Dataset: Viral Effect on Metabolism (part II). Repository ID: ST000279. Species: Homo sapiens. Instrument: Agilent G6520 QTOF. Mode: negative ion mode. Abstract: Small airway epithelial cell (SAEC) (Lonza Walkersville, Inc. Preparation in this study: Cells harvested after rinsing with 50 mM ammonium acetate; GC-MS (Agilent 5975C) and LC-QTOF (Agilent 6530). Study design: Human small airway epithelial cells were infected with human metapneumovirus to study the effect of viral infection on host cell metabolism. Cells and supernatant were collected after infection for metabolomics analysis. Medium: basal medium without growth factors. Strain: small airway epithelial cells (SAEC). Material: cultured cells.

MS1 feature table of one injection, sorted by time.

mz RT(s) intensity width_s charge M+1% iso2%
188.937 965 2.0e3 33 - - -
621.355 965 1.2e3 31 - - -
463.288 966 2.1e3 57 - - -
475.298 966 1.6e3 47 - - -
275.100 966 1.5e3 9 - - -
205.053 966 1.2e3 11 - - -
210.917 967 1.7e3 15 - - -
474.284 967 1.6e3 73 - - -
188.976 967 1.2e3 6 - - -
258.922 968 1.7e3 104 - - -
297.200 968 1.4e3 10 - - -
258.924 969 1.6e3 16 - - -
176.983 969 1.3e3 6 - - -
323.029 970 2.5e3 10 - - -
210.913 970 2.0e3 31 - - -
624.405 970 1.5e3 71 - - -
368.036 972 3.5e3 10 - - -
384.011 973 2.4e3 12 - - -
423.279 973 1.3e3 16 - - -
533.251 973 1.2e3 17 - - -
338.065 974 1.8e3 12 - - -
230.992 976 1.3e3 10 - - -
176.982 976 1.3e3 81 - - -
122.132 978 1.5e3 14 - - -
369.001 979 2.7e3 6 - - -
242.968 979 2.4e3 13 - - -
365.233 979 1.8e3 10 - - -
143.012 980 3.3e3 15 - - -
226.994 980 1.5e3 15 - - -
881.025 981 1.2e3 322 - - -
209.067 984 1.8e3 9 - - -
188.941 986 1.6e3 7 - - -
271.010 986 1.2e3 14 - - -
391.249 988 1.6e3 47 - - -
297.204 988 1.3e3 12 - - -
610.055 988 1.3e3 10 - - -
591.336 989 1.4e3 61 - - -
409.279 989 1.2e3 35 - - -
477.325 991 1.2e3 19 - - -
210.916 992 1.7e3 6 - - -
156.951 992 1.7e3 20 - - -
626.044 992 1.6e3 11 - - -
347.212 992 1.4e3 27 - - -
180.994 992 1.2e3 19 - - -
271.016 992 1.2e3 6 - - -
247.060 993 3.2e3 27 - - -
188.938 993 1.8e3 25 - - -
291.214 994 1.2e3 29 - - -
171.139 996 1.9e3 96 - - -
517.281 996 1.2e3 33 - - -
445.287 997 1.4e3 43 - - -
186.994 1001 1.8e3 21 - - -
475.301 1001 1.5e3 23 - - -
134.928 1001 1.4e3 15 - - -
96.971 1001 1.2e3 16 - - -
196.996 1002 1.4e3 25 - - -
234.915 1002 1.2e3 26 - - -
78.960 1003 2.2e3 17 - - -
230.994 1003 1.2e3 10 - - -
291.031 1004 2.1e3 15 - - -
531.272 1005 2.0e3 32 1 41 -
118.952 1005 1.3e3 15 - - -
445.284 1005 1.2e3 23 - - -
181.010 1006 2.1e3 11 - - -
297.204 1008 1.2e3 10 - - -
655.108 1009 2.1e3 10 - - -
339.040 1009 1.4e3 13 - - -
671.082 1010 2.3e3 12 1 29 32
611.344 1010 1.4e3 16 - - -
317.059 1011 2.8e3 10 - - -
272.088 1011 1.2e3 33 - - -
463.283 1012 2.0e3 11 - - -
297.201 1012 1.2e3 10 - - -
307.077 1015 1.2e3 27 - - -
565.321 1016 1.3e3 119 - - -
391.251 1018 1.8e3 35 - - -
477.325 1018 1.4e3 10 - - -
249.021 1020 3.7e3 28 - - -
463.283 1022 1.9e3 5 - - -
265.148 1022 1.6e3 76 - - -
180.998 1022 1.2e3 7 - - -
968.000 1024 2.5e3 15 - - -
1041.042 1024 2.4e3 5 - - -
253.216 1024 2.2e3 25 - - -
957.970 1024 1.5e3 4 - - -
337.235 1024 1.5e3 19 - - -
297.204 1024 1.4e3 15 - - -
119.137 1024 1.3e3 92 - - -
362.050 1025 2.7e3 11 - - -
533.255 1026 1.4e3 41 - - -
186.996 1028 1.6e3 12 - - -
253.073 1029 2.0e3 54 - - -
419.271 1029 1.4e3 77 - - -
463.292 1030 2.4e3 10 - - -
365.229 1030 2.2e3 76 - - -
205.054 1030 1.5e3 56 - - -
490.297 1030 1.2e3 10 - - -
334.146 1030 1.2e3 13 - - -
194.936 1031 3.1e3 11 - - -
583.347 1031 1.8e3 63 - - -
271.083 1031 1.5e3 83 - - -
474.282 1031 1.2e3 17 - - -
297.201 1032 1.6e3 14 - - -
196.994 1033 2.0e3 40 - - -
475.302 1033 1.8e3 20 - - -
375.179 1035 1.6e3 114 - - -
533.257 1035 1.2e3 9 - - -
202.054 1036 1.9e3 66 - - -
261.069 1036 1.7e3 15 - - -
156.953 1037 1.7e3 15 - - -
473.282 1038 3.4e3 324 - - -
229.047 1038 1.6e3 12 - - -
280.984 1038 1.3e3 33 - - -
132.998 1039 1.8e3 137 - - -
583.340 1039 1.7e3 19 - - -
514.298 1039 1.5e3 60 - - -
436.282 1039 1.2e3 32 - - -
423.280 1040 1.7e3 8 - - -
262.074 1040 1.2e3 28 - - -
463.286 1041 2.1e3 24 - - -
291.101 1041 1.3e3 44 - - -
336.897 1041 1.2e3 50 - - -
303.083 1042 2.1e3 10 - - -
474.285 1042 1.4e3 10 - - -
423.275 1044 2.0e3 90 - - -
271.079 1044 1.5e3 30 - - -
419.265 1044 1.3e3 10 - - -
188.938 1045 1.8e3 43 - - -
289.073 1046 1.1e3 8 - - -
253.070 1047 2.1e3 16 - - -
286.070 1048 2.6e3 11 - - -
304.170 1048 1.8e3 66 - - -
241.217 1048 1.4e3 183 - - -
195.033 1048 1.2e3 32 - - -
215.036 1049 1.2e3 47 - - -
326.061 1050 2.6e3 9 - - -
418.251 1050 1.4e3 39 - - -
271.030 1052 2.1e3 9 - - -
419.273 1052 1.4e3 10 - - -
176.931 1052 1.3e3 65 - - -
249.022 1054 3.8e3 93 1 14 -
196.996 1055 2.3e3 24 - - -
515.290 1055 1.3e3 34 - - -
460.305 1055 1.2e3 45 - - -
435.286 1056 3.9e3 451 - - -
220.066 1056 1.3e3 64 - - -
325.021 1056 1.2e3 20 - - -
186.993 1057 1.3e3 6 - - -
490.290 1057 1.2e3 21 - - -
347.212 1058 1.8e3 160 - - -
517.281 1058 1.2e3 14 - - -
462.286 1058 1.2e3 42 - - -
583.347 1059 1.5e3 34 - - -
417.266 1060 1.2e3 8 - - -
475.299 1061 1.9e3 272 - - -
312.980 1061 1.6e3 13 - - -
255.025 1062 1.6e3 119 - - -
186.988 1062 1.2e3 5 - - -
171.138 1063 1.7e3 144 - - -
487.280 1064 2.1e3 215 1 45 -
297.202 1064 1.8e3 219 - - -
297.001 1064 1.3e3 8 - - -
291.101 1064 1.2e3 12 - - -
515.286 1064 1.2e3 26 - - -
474.283 1065 1.4e3 19 - - -
445.288 1065 1.4e3 26 - - -
180.993 1065 1.3e3 28 - - -
176.930 1065 1.2e3 24 - - -
460.308 1065 1.2e3 19 - - -
210.915 1066 2.7e3 153 - - -
599.378 1066 2.5e3 347 - - -
253.068 1066 2.1e3 14 - - -
205.051 1066 1.4e3 8 - - -
417.269 1066 1.3e3 44 - - -
156.949 1067 2.0e3 37 - - -
271.027 1067 2.0e3 24 - - -
444.069 1067 1.4e3 10 - - -
418.250 1069 1.4e3 35 - - -
204.035 1070 1.7e3 12 - - -
336.899 1070 1.2e3 27 - - -
219.021 1072 2.4e3 11 - - -
234.994 1072 2.1e3 11 - - -
179.029 1072 1.5e3 13 - - -
199.045 1072 1.3e3 10 - - -
196.036 1073 2.4e3 10 - - -
463.291 1073 2.3e3 17 - - -
301.013 1073 2.0e3 12 - - -
213.002 1073 1.7e3 14 - - -
192.066 1073 1.6e3 13 - - -
780.028 1073 1.2e3 195 - - -
134.036 1074 2.0e3 11 - - -
212.999 1074 1.9e3 11 - - -
294.992 1074 1.8e3 10 - - -
129.021 1074 1.7e3 13 - - -
417.095 1074 1.4e3 10 - - -
475.296 1074 1.3e3 8 - - -
742.066 1075 2.6e3 10 1 35 -
272.000 1076 2.8e3 9 - - -
490.297 1076 1.4e3 21 - - -
273.010 1077 1.3e3 14 - - -
638.962 1078 2.5e3 11 - - -
300.005 1078 1.4e3 12 - - -
300.002 1079 1.6e3 10 - - -
304.173 1079 1.4e3 14 - - -
622.989 1080 1.9e3 11 - - -
235.110 1080 1.2e3 46 - - -
192.070 1083 1.4e3 48 - - -
325.018 1083 1.4e3 27 - - -
474.280 1084 1.3e3 13 - - -
206.967 1085 1.2e3 14 - - -
591.336 1086 1.8e3 211 - - -
423.274 1086 1.7e3 28 - - -
608.384 1086 1.5e3 31 - - -
115.076 1086 1.4e3 11 - - -
312.985 1086 1.3e3 29 - - -
220.065 1086 1.2e3 46 - - -
463.290 1087 2.3e3 16 - - -
419.270 1087 1.6e3 57 - - -
609.357 1087 1.5e3 15 - - -
271.028 1088 1.7e3 13 - - -
514.296 1088 1.4e3 22 - - -
129.020 1089 3.5e3 12 - - -
490.301 1089 1.3e3 6 - - -
291.214 1090 1.4e3 143 - - -
287.225 1090 1.2e3 10 - - -
609.353 1091 1.6e3 45 - - -
220.887 1092 1.8e3 99 - - -
624.406 1093 1.6e3 149 - - -
625.396 1093 1.3e3 116 - - -
276.222 1094 3.3e3 338 - - -
515.286 1094 1.2e3 20 - - -
474.281 1095 1.4e3 25 - - -
271.028 1096 2.2e3 6 - - -
271.081 1096 1.4e3 57 - - -
460.307 1096 1.3e3 32 - - -
116.072 1096 1.2e3 76 - - -
489.276 1097 2.7e3 76 - - -
271.024 1097 1.9e3 28 - - -
457.282 1097 1.2e3 18 - - -
375.178 1098 1.8e3 58 - - -
499.279 1098 1.2e3 9 - - -
489.277 1099 2.4e3 50 - - -
463.283 1100 2.2e3 6 - - -
168.986 1100 1.3e3 9 - - -
186.989 1102 1.4e3 10 - - -
318.148 1102 1.2e3 138 - - -
423.278 1103 2.0e3 24 - - -
253.068 1104 2.2e3 12 - - -
445.282 1104 1.3e3 18 - - -
188.938 1105 1.5e3 55 - - -
463.289 1106 2.3e3 29 - - -
325.020 1106 1.7e3 141 - - -
291.101 1106 1.5e3 10 - - -
415.279 1106 1.3e3 80 - - -
275.104 1107 1.6e3 16 - - -
304.168 1107 1.4e3 9 - - -
477.330 1108 1.6e3 126 - - -
156.951 1109 2.0e3 11 - - -
511.295 1109 1.2e3 18 - - -
258.921 1110 3.1e3 124 - - -
608.382 1110 1.4e3 124 - - -
359.201 1112 1.4e3 31 - - -
301.235 1114 1.3e3 93 - - -
278.154 1114 1.1e3 89 - - -
418.252 1115 1.3e3 15 - - -
271.030 1116 2.0e3 6 - - -
61.989 1116 1.2e3 88 - - -
365.229 1117 2.1e3 12 - - -
424.976 1117 1.5e3 11 - - -
235.181 1117 1.4e3 185 - - -
440.950 1119 1.3e3 10 - - -
417.270 1121 1.2e3 17 - - -
233.927 1121 1.2e3 11 - - -
463.021 1123 2.2e3 10 - - -
469.984 1123 2.1e3 12 - - -
234.923 1123 1.2e3 93 - - -
134.047 1123 1.2e3 9 - - -
503.998 1124 2.6e3 14 1 27 -
485.961 1124 2.2e3 12 - - -
346.055 1125 3.0e3 12 - - -
440.039 1125 2.6e3 10 - - -
408.011 1125 1.6e3 11 - - -
525.976 1125 1.2e3 12 - - -
197.036 1126 1.6e3 40 - - -
158.925 1126 1.4e3 14 - - -
134.973 1126 1.4e3 87 - - -
220.063 1126 1.2e3 8 - - -
198.955 1127 1.2e3 44 - - -
325.024 1129 1.2e3 9 - - -
474.282 1130 1.3e3 23 - - -
609.353 1131 1.9e3 70 - - -
255.024 1131 1.4e3 49 - - -
514.300 1132 1.2e3 18 - - -
364.238 1133 2.3e3 317 - - -
253.070 1133 2.2e3 49 - - -
445.290 1133 1.3e3 23 - - -
186.983 1134 1.7e3 15 - - -
419.272 1135 1.6e3 13 - - -
477.324 1135 1.2e3 8 - - -
292.891 1136 1.8e3 69 - - -
304.170 1136 1.6e3 139 - - -
487.278 1137 1.6e3 22 - - -
476.335 1138 3.7e3 429 - - -
234.921 1138 1.5e3 9 - - -
301.235 1138 1.4e3 186 - - -
271.082 1138 1.3e3 28 - - -
515.284 1138 1.2e3 35 - - -
186.979 1139 1.6e3 7 - - -
592.332 1139 1.4e3 110 - - -
156.949 1140 2.6e3 78 - - -
409.279 1140 1.6e3 213 - - -
330.993 1140 1.3e3 39 - - -
474.284 1140 1.2e3 28 - - -
167.025 1141 1.8e3 27 - - -
287.222 1141 1.1e3 36 - - -
188.938 1142 1.3e3 29 - - -
291.102 1142 1.3e3 46 - - -
514.295 1142 1.3e3 35 - - -
205.052 1143 1.3e3 11 - - -
365.231 1144 1.9e3 23 - - -
474.276 1144 1.3e3 6 - - -
624.405 1145 1.5e3 109 - - -
490.295 1145 1.2e3 35 - - -
391.250 1146 2.1e3 200 - - -
132.998 1146 1.5e3 111 - - -
450.313 1147 2.7e3 411 1 33 -
419.272 1147 1.4e3 11 - - -
351.095 1147 1.4e3 68 - - -
418.250 1147 1.3e3 58 - - -
430.246 1147 1.2e3 79 - - -
196.994 1148 2.6e3 133 - - -
461.286 1148 2.3e3 73 - - -
271.027 1148 2.3e3 46 1 27 -
436.282 1148 1.2e3 30 - - -
249.024 1149 3.4e3 108 1 13 -
463.289 1149 2.3e3 18 - - -
445.284 1149 1.2e3 20 - - -
210.916 1150 2.7e3 92 - - -
263.038 1151 1.8e3 58 - - -
198.953 1152 1.3e3 9 - - -
254.021 1152 1.2e3 8 - - -
365.229 1154 2.0e3 26 - - -
565.315 1154 1.2e3 15 - - -
216.051 1155 3.3e3 6 - - -
380.001 1155 3.1e3 10 - - -
368.999 1155 2.9e3 10 - - -
238.034 1155 1.3e3 9 - - -
172.062 1156 2.4e3 10 - - -
364.025 1156 1.9e3 10 - - -
191.022 1156 1.3e3 33 - - -
359.017 1156 1.2e3 10 - - -
167.025 1157 1.8e3 171 - - -
196.061 1158 1.2e3 9 - - -
485.260 1160 1.2e3 49 - - -
173.078 1160 1.2e3 161 - - -
376.943 1161 3.3e3 11 - - -
398.956 1162 1.2e3 9 - - -
241.012 1164 2.9e3 11 - - -
432.265 1164 2.0e3 158 - - -
419.271 1165 1.3e3 12 - - -
489.274 1168 2.2e3 14 - - -
463.282 1168 1.9e3 25 - - -
463.996 1170 2.5e3 12 - - -
232.178 1170 1.3e3 117 - - -
423.276 1171 2.3e3 224 - - -
489.281 1171 2.0e3 29 - - -
445.287 1172 1.3e3 23 - - -
220.066 1172 1.2e3 64 - - -
479.972 1172 1.2e3 11 - - -
474.282 1173 1.4e3 27 - - -
403.555 1174 2.1e3 12 2 44 -
808.118 1175 2.6e3 10 - - -
499.270 1175 1.4e3 10 - - -
417.267 1175 1.3e3 43 - - -
291.098 1176 1.2e3 16 - - -
404.232 1178 1.3e3 120 - - -
406.247 1179 1.2e3 133 - - -
463.290 1180 2.1e3 71 - - -
375.178 1180 1.8e3 58 - - -
347.212 1181 1.5e3 46 - - -
205.054 1182 1.4e3 69 - - -
318.262 1183 3.3e3 353 - - -
114.926 1183 1.8e3 37 - - -
448.270 1185 2.0e3 113 - - -
255.025 1185 1.3e3 41 - - -
499.276 1187 1.4e3 21 - - -
419.274 1187 1.3e3 45 - - -
270.880 1187 1.3e3 72 - - -
365.232 1189 1.9e3 47 - - -
359.201 1189 1.6e3 77 - - -
417.269 1189 1.4e3 33 - - -
271.028 1190 2.3e3 73 - - -
463.284 1190 2.0e3 10 1 34 -
583.341 1190 1.6e3 91 - - -
291.214 1191 1.5e3 83 - - -
286.048 1191 1.2e3 63 - - -
489.276 1193 2.2e3 37 - - -
382.542 1193 1.4e3 9 - - -
391.248 1195 1.6e3 8 - - -
257.925 1195 1.4e3 73 - - -
